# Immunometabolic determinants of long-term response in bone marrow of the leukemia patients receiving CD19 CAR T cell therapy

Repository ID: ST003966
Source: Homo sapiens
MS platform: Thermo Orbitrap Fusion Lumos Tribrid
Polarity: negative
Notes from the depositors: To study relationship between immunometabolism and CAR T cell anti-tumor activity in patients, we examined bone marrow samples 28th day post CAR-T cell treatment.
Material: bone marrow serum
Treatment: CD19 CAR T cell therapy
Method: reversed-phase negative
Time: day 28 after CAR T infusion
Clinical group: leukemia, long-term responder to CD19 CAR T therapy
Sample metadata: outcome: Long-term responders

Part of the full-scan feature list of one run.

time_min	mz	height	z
7.39	238.029	2.2e5	-
7.39	522.061	1.9e5	-
7.40	384.025	3.6e5	-
7.41	207.012	4.3e5	-
7.41	619.225	2.3e5	-
7.43	227.093	3.5e5	-
7.44	1039.996	5.8e5	2
7.45	972.961	1.1e6	2
7.45	255.114	3.4e5	-
7.46	653.171	1.2e6	1
7.46	129.056	3.5e5	-
7.46	684.100	3.3e5	1
7.46	675.106	1.9e5	1
7.46	455.156	1.9e5	-
7.48	310.051	4.0e5	-
7.48	151.076	4.0e5	-
7.48	243.124	2.3e5	-
7.48	617.210	2.2e5	-
7.50	1051.387	1.0e6	1
7.50	199.098	5.3e5	-
7.50	214.145	4.9e5	-
7.50	375.120	3.4e5	-
7.52	543.281	3.4e5	-
7.52	245.139	2.8e5	-
7.53	432.015	5.9e5	-
7.54	329.191	4.1e5	-
7.55	137.024	2.0e5	-
7.55	453.157	1.9e5	-
7.56	541.266	7.1e5	1
7.56	255.114	3.6e5	-
7.59	502.177	3.1e5	-
7.59	138.020	4.6e5	-
7.59	196.984	2.4e5	-
7.61	525.271	1.0e6	1
7.61	313.120	4.0e5	-
7.62	257.139	3.8e5	-
7.63	375.120	4.1e5	-
7.64	168.989	3.9e5	-
7.65	206.989	4.5e5	-
7.65	121.044	3.5e5	-
